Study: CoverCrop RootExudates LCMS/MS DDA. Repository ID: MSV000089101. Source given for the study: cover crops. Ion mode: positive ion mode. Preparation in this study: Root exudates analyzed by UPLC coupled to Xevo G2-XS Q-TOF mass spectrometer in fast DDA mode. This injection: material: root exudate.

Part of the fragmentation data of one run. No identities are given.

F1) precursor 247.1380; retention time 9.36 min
Masse 207.032, Int. 127
Masse 189.112, Int. 53
Masse 174.088, Int. 68
Masse 165.916, Int. 92
Masse 165.114, Int. 53
Masse 164.937, Int. 74
Masse 159.012, Int. 77
Masse 149.076, Int. 53
Masse 148.086, Int. 112
Masse 139.968, Int. 74
Masse 125.092, Int. 240
Masse 125.079, Int. 83
Masse 124.106, Int. 53
Masse 124.086, Int. 1000
Masse 107.057, Int. 107
Masse 83.060, Int. 77
Masse 78.984, Int. 59

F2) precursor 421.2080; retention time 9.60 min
Masse 393.182, Int. 311
Masse 381.192, Int. 356
Masse 375.256, Int. 356
Masse 353.221, Int. 578
Masse 335.192, Int. 429
Masse 322.136, Int. 296
Masse 321.148, Int. 913
Masse 321.125, Int. 358
Masse 317.173, Int. 459
Masse 317.089, Int. 474
Masse 308.265, Int. 341
Masse 307.822, Int. 267
Masse 305.243, Int. 400
Masse 299.151, Int. 267
Masse 297.797, Int. 563
Masse 293.983, Int. 341
Masse 293.058, Int. 370
Masse 283.157, Int. 267
Masse 275.928, Int. 296
Masse 254.877, Int. 267
Masse 222.068, Int. 311
Masse 221.051, Int. 563
Masse 203.055, Int. 785
Masse 201.078, Int. 281
Masse 167.080, Int. 356
Masse 156.973, Int. 267
Masse 146.994, Int. 693
Masse 146.988, Int. 731
Masse 146.980, Int. 1000
Masse 123.077, Int. 281
Masse 116.052, Int. 267

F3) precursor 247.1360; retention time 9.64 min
Masse 203.071, Int. 77
Masse 174.124, Int. 91
Masse 165.110, Int. 68
Masse 165.025, Int. 54
Masse 162.138, Int. 74
Masse 149.083, Int. 51
Masse 148.097, Int. 74
Masse 148.085, Int. 51
Masse 148.079, Int. 54
Masse 125.096, Int. 113
Masse 124.096, Int. 228
Masse 124.087, Int. 1000
Masse 122.055, Int. 145
Masse 118.917, Int. 74
Masse 108.961, Int. 74
Masse 107.064, Int. 68
Masse 99.090, Int. 113
Masse 83.061, Int. 68

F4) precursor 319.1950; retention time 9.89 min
Masse 255.115, Int. 234
Masse 187.013, Int. 234
Masse 186.138, Int. 1000
Masse 180.023, Int. 234
Masse 176.967, Int. 234
Masse 147.877, Int. 351
Masse 141.098, Int. 507
Masse 130.068, Int. 273
Masse 121.040, Int. 260
Masse 120.994, Int. 260
Masse 100.079, Int. 234

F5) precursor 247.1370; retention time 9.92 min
Masse 237.117, Int. 47
Masse 190.053, Int. 65
Masse 165.119, Int. 91
Masse 165.111, Int. 52
Masse 165.022, Int. 101
Masse 148.087, Int. 142
Masse 144.052, Int. 86
Masse 143.001, Int. 67
Masse 129.977, Int. 114
Masse 124.088, Int. 1000
Masse 121.106, Int. 52
Masse 116.106, Int. 52
Masse 107.101, Int. 54
Masse 107.073, Int. 78
Masse 83.057, Int. 54
Masse 79.060, Int. 80
Masse 71.068, Int. 52

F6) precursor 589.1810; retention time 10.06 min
Masse 497.465, Int. 488
Masse 489.741, Int. 721
Masse 485.308, Int. 488
Masse 473.192, Int. 419
Masse 462.103, Int. 1000
Masse 432.901, Int. 744
Masse 387.137, Int. 535
Masse 307.189, Int. 744
Masse 95.086, Int. 581

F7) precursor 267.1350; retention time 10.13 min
Masse 252.160, Int. 56
Masse 250.204, Int. 64
Masse 239.173, Int. 56
Masse 221.140, Int. 72
Masse 213.164, Int. 64
Masse 186.050, Int. 67
Masse 169.081, Int. 50
Masse 167.870, Int. 50
Masse 148.059, Int. 64
Masse 143.114, Int. 148
Masse 136.064, Int. 128
Masse 133.105, Int. 161
Masse 127.963, Int. 50
Masse 109.094, Int. 50
Masse 107.090, Int. 67
Masse 107.048, Int. 50
Masse 98.984, Int. 1000
Masse 95.083, Int. 50
Masse 95.076, Int. 59
Masse 93.074, Int. 50
Masse 93.069, Int. 56
Masse 80.973, Int. 53

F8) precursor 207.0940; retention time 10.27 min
Masse 165.120, Int. 97
Masse 148.095, Int. 42
Masse 148.084, Int. 49
Masse 137.970, Int. 20
Masse 124.964, Int. 74
Masse 124.087, Int. 72
Masse 98.966, Int. 131
Masse 97.963, Int. 21
Masse 84.966, Int. 285
Masse 84.960, Int. 1000
Masse 83.069, Int. 24
Masse 83.059, Int. 63

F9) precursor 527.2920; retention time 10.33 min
Masse 476.374, Int. 226
Masse 459.067, Int. 139
Masse 445.807, Int. 146
Masse 436.694, Int. 190
Masse 428.257, Int. 197
Masse 410.231, Int. 131
Masse 398.233, Int. 1000
Masse 385.180, Int. 139
Masse 372.170, Int. 270
Masse 368.867, Int. 175
Masse 344.208, Int. 292
Masse 320.042, Int. 146
Masse 283.275, Int. 153
Masse 270.151, Int. 343
Masse 269.170, Int. 328
Masse 269.147, Int. 635
Masse 255.281, Int. 161
Masse 232.166, Int. 131
Masse 195.916, Int. 182
Masse 182.004, Int. 139
Masse 181.084, Int. 131

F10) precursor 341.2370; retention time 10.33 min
Masse 301.084, Int. 1000
Masse 301.068, Int. 863
Masse 259.194, Int. 270
Masse 252.120, Int. 330
Masse 249.059, Int. 285
Masse 237.072, Int. 600
Masse 232.767, Int. 270
Masse 213.116, Int. 345
Masse 197.056, Int. 810
Masse 192.121, Int. 270
Masse 159.015, Int. 270

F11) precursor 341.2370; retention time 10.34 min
Masse 335.194, Int. 261
Masse 301.088, Int. 1000
Masse 301.073, Int. 162
Masse 283.063, Int. 225
Masse 273.065, Int. 171
Masse 241.052, Int. 216
Masse 231.069, Int. 180
Masse 215.920, Int. 243
Masse 211.123, Int. 180
Masse 199.878, Int. 162
Masse 187.063, Int. 198
Masse 186.029, Int. 234
Masse 170.873, Int. 252
Masse 160.993, Int. 180
Masse 139.055, Int. 198
Masse 123.041, Int. 171

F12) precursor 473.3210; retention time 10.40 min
Masse 438.146, Int. 488
Masse 432.242, Int. 512
Masse 429.294, Int. 439
Masse 398.446, Int. 927
Masse 395.166, Int. 512
Masse 391.039, Int. 488
Masse 390.833, Int. 585
Masse 387.091, Int. 512
Masse 386.209, Int. 463
Masse 358.170, Int. 585
Masse 353.122, Int. 585
Masse 351.916, Int. 463
Masse 350.842, Int. 463
Masse 333.093, Int. 1000
Masse 328.994, Int. 488
Masse 305.149, Int. 561
Masse 265.033, Int. 537
Masse 255.230, Int. 585
Masse 254.152, Int. 537

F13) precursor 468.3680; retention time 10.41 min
Masse 386.865, Int. 64
Masse 385.864, Int. 61
Masse 385.850, Int. 64
Masse 368.048, Int. 55
Masse 344.847, Int. 64
Masse 321.214, Int. 72
Masse 301.168, Int. 55
Masse 283.186, Int. 50
Masse 283.172, Int. 177
Masse 240.150, Int. 55
Masse 239.151, Int. 72
Masse 225.010, Int. 75
Masse 195.131, Int. 161
Masse 134.095, Int. 42
Masse 134.089, Int. 108
Masse 133.089, Int. 1000
Masse 125.088, Int. 50
Masse 89.062, Int. 266

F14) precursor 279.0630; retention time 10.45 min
Masse 202.052, Int. 113
Masse 201.047, Int. 1000
Masse 173.053, Int. 30

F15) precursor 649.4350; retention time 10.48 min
Masse 645.321, Int. 1000
Masse 623.390, Int. 351
Masse 568.945, Int. 243
Masse 567.707, Int. 351
Masse 546.060, Int. 257
Masse 506.939, Int. 338
Masse 487.064, Int. 284
Masse 361.129, Int. 270
Masse 354.686, Int. 446
Masse 354.124, Int. 351
Masse 351.021, Int. 243
Masse 338.961, Int. 284
Masse 326.837, Int. 514
Masse 311.128, Int. 311
Masse 287.166, Int. 486
Masse 184.080, Int. 243

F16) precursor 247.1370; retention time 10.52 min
Masse 233.076, Int. 52
Masse 207.029, Int. 117
Masse 188.145, Int. 96
Masse 172.114, Int. 55
Masse 165.114, Int. 50
Masse 149.082, Int. 57
Masse 148.077, Int. 89
Masse 135.083, Int. 50
Masse 125.092, Int. 55
Masse 125.086, Int. 55
Masse 124.098, Int. 162
Masse 124.094, Int. 384
Masse 124.087, Int. 1000
Masse 121.104, Int. 120
Masse 107.068, Int. 102
Masse 107.055, Int. 57
Masse 93.071, Int. 52
Masse 84.065, Int. 47
Masse 78.952, Int. 50
Masse 66.037, Int. 104

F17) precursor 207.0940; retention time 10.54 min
Masse 148.087, Int. 29
Masse 124.970, Int. 56
Masse 124.963, Int. 38
Masse 124.086, Int. 83
Masse 107.057, Int. 40
Masse 98.966, Int. 52
Masse 98.960, Int. 133
Masse 84.961, Int. 1000
Masse 83.063, Int. 125

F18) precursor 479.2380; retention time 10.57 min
Masse 470.252, Int. 27
Masse 434.347, Int. 34
Masse 420.265, Int. 34
Masse 414.026, Int. 31
Masse 408.308, Int. 31
Masse 371.158, Int. 25
Masse 369.907, Int. 31
Masse 368.141, Int. 53
Masse 368.107, Int. 27
Masse 367.141, Int. 471
Masse 356.754, Int. 55
Masse 319.183, Int. 132
Masse 319.164, Int. 84
Masse 318.167, Int. 1000
Masse 317.164, Int. 79
Masse 317.151, Int. 85
Masse 303.142, Int. 25
Masse 291.223, Int. 31
Masse 285.876, Int. 25
Masse 265.021, Int. 42
Masse 249.174, Int. 25
Masse 214.160, Int. 27
Masse 206.043, Int. 28
Masse 205.031, Int. 27
Masse 188.892, Int. 31
Masse 185.093, Int. 25
Masse 183.081, Int. 61
Masse 181.046, Int. 25
Masse 178.960, Int. 58
Masse 157.068, Int. 68
Masse 156.064, Int. 134
Masse 156.056, Int. 215
Masse 156.050, Int. 161
Masse 156.044, Int. 51

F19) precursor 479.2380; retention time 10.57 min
Masse 403.847, Int. 30
Masse 368.138, Int. 56
Masse 367.139, Int. 427
Masse 367.081, Int. 108
Masse 365.024, Int. 38
Masse 356.178, Int. 29
Masse 355.827, Int. 30
Masse 351.829, Int. 27
Masse 328.008, Int. 30
Masse 320.170, Int. 30
Masse 319.169, Int. 257
Masse 319.156, Int. 63
Masse 318.165, Int. 1000
Masse 317.159, Int. 210
Masse 317.146, Int. 80
Masse 313.160, Int. 54
Masse 220.173, Int. 33
Masse 206.037, Int. 44
Masse 206.029, Int. 26
Masse 205.042, Int. 65
Masse 205.031, Int. 57
Masse 204.087, Int. 33
Masse 202.147, Int. 29
Masse 196.074, Int. 47
Masse 189.016, Int. 33
Masse 184.087, Int. 65
Masse 180.068, Int. 35
Masse 165.163, Int. 27
Masse 158.062, Int. 27
Masse 157.066, Int. 98
Masse 156.062, Int. 154
Masse 156.052, Int. 368
Masse 107.973, Int. 47

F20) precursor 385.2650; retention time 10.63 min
Masse 385.267, Int. 247
Masse 368.371, Int. 288
Masse 337.209, Int. 507
Masse 328.270, Int. 274
Masse 297.116, Int. 329
Masse 289.167, Int. 247
Masse 249.110, Int. 260
Masse 229.967, Int. 288
Masse 199.028, Int. 329
Masse 197.132, Int. 1000
Masse 182.006, Int. 274
Masse 151.069, Int. 247
Masse 116.058, Int. 260
Masse 110.067, Int. 260

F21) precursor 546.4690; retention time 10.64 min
Masse 539.208, Int. 175
Masse 528.488, Int. 465
Masse 528.471, Int. 430
Masse 510.480, Int. 316
Masse 442.213, Int. 263
Masse 377.141, Int. 175
Masse 375.203, Int. 175
Masse 358.148, Int. 219
Masse 285.890, Int. 158
Masse 279.158, Int. 175
Masse 260.049, Int. 202
Masse 241.193, Int. 175
Masse 225.884, Int. 158
Masse 210.971, Int. 263
Masse 161.146, Int. 1000
Masse 81.076, Int. 439

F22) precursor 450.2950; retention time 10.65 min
Masse 432.136, Int. 44
Masse 409.254, Int. 73
Masse 405.270, Int. 58
Masse 405.177, Int. 49
Masse 404.327, Int. 61
Masse 404.309, Int. 119
Masse 368.213, Int. 46
Masse 361.341, Int. 44
Masse 361.323, Int. 90
Masse 360.323, Int. 1000
Masse 359.311, Int. 117
Masse 358.305, Int. 141
Masse 331.796, Int. 44
Masse 319.303, Int. 54
Masse 307.155, Int. 66
Masse 294.163, Int. 46
Masse 293.173, Int. 56
Masse 279.177, Int. 44
Masse 273.134, Int. 44
Masse 259.077, Int. 85
Masse 250.178, Int. 44
Masse 227.072, Int. 63
Masse 221.111, Int. 71
Masse 220.214, Int. 54
Masse 220.103, Int. 54
Masse 204.892, Int. 44
Masse 169.050, Int. 46
Masse 137.018, Int. 46
Masse 82.949, Int. 78

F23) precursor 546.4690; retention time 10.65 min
Masse 529.481, Int. 1000
Masse 528.491, Int. 565
Masse 528.473, Int. 370
Masse 528.445, Int. 217
Masse 528.041, Int. 196
Masse 512.444, Int. 304
Masse 510.486, Int. 239
Masse 505.264, Int. 272
Masse 501.294, Int. 359
Masse 500.297, Int. 337
Masse 497.455, Int. 217
Masse 451.105, Int. 609
Masse 427.746, Int. 250
Masse 400.777, Int. 196
Masse 369.342, Int. 196
Masse 331.242, Int. 196
Masse 329.204, Int. 326
Masse 301.186, Int. 456
Masse 285.156, Int. 228
Masse 273.109, Int. 207
Masse 272.861, Int. 315
Masse 257.976, Int. 228
Masse 161.131, Int. 272
Masse 159.110, Int. 207
Masse 102.089, Int. 196

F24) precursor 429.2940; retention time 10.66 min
Masse 394.172, Int. 667
Masse 389.166, Int. 704
Masse 320.180, Int. 852
Masse 311.298, Int. 704
Masse 261.107, Int. 815
Masse 231.058, Int. 889
Masse 215.094, Int. 667
Masse 146.999, Int. 1000

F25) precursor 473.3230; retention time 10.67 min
Masse 433.232, Int. 850
Masse 427.193, Int. 475
Masse 413.220, Int. 450
Masse 410.180, Int. 525
Masse 375.241, Int. 700
Masse 356.749, Int. 525
Masse 348.124, Int. 500
Masse 331.225, Int. 500
Masse 301.087, Int. 900
Masse 296.152, Int. 1000
Masse 284.800, Int. 450
Masse 263.076, Int. 525
Masse 259.939, Int. 725
Masse 206.951, Int. 500
Masse 177.081, Int. 825
Masse 139.077, Int. 850

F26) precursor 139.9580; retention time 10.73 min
Masse 100.077, Int. 1000
Masse 98.989, Int. 58
Masse 98.965, Int. 229
Masse 80.975, Int. 244
Masse 57.941, Int. 92
Masse 57.935, Int. 47

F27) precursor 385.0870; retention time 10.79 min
Masse 339.188, Int. 218
Masse 273.269, Int. 198
Masse 273.036, Int. 267
Masse 273.019, Int. 178
Masse 256.925, Int. 218
Masse 233.091, Int. 178
Masse 202.856, Int. 178
Masse 178.055, Int. 257
Masse 151.040, Int. 228
Masse 143.005, Int. 178
Masse 136.050, Int. 1000
Masse 96.922, Int. 178
Masse 80.952, Int. 356

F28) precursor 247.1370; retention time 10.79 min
Masse 229.230, Int. 51
Masse 202.096, Int. 72
Masse 166.024, Int. 54
Masse 149.089, Int. 49
Masse 149.062, Int. 59
Masse 148.087, Int. 103
Masse 146.095, Int. 46
Masse 133.071, Int. 56
Masse 127.011, Int. 77
Masse 124.090, Int. 1000
Masse 124.079, Int. 126
Masse 123.128, Int. 110
Masse 121.101, Int. 49
Masse 107.092, Int. 64
Masse 107.064, Int. 144
Masse 79.049, Int. 46
Masse 67.058, Int. 92
Masse 58.068, Int. 67

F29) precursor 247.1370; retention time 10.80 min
Masse 173.977, Int. 55
Masse 166.119, Int. 52
Masse 164.982, Int. 52
Masse 162.110, Int. 58
Masse 148.092, Int. 218
Masse 148.083, Int. 137
Masse 144.997, Int. 58
Masse 137.007, Int. 98
Masse 128.071, Int. 171
Masse 125.064, Int. 61
Masse 124.094, Int. 883
Masse 124.085, Int. 1000
Masse 107.087, Int. 52
Masse 107.057, Int. 52
Masse 90.027, Int. 84
Masse 83.059, Int. 142
Masse 79.053, Int. 67

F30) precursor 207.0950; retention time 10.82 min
Masse 165.115, Int. 21
Masse 150.073, Int. 24
Masse 149.094, Int. 25
Masse 148.094, Int. 49
Masse 148.087, Int. 32
Masse 126.962, Int. 65
Masse 126.058, Int. 24
Masse 125.071, Int. 34
Masse 124.972, Int. 91
Masse 124.961, Int. 47
Masse 124.089, Int. 160
Masse 107.053, Int. 23
Masse 98.969, Int. 56
Masse 98.965, Int. 113
Masse 98.959, Int. 160
Masse 97.956, Int. 23
Masse 84.962, Int. 1000
Masse 84.932, Int. 21
Masse 84.063, Int. 21
Masse 83.941, Int. 57
Masse 83.065, Int. 45
Masse 83.060, Int. 75
Masse 66.042, Int. 25
Masse 66.034, Int. 23
Masse 57.936, Int. 24
Masse 55.933, Int. 29
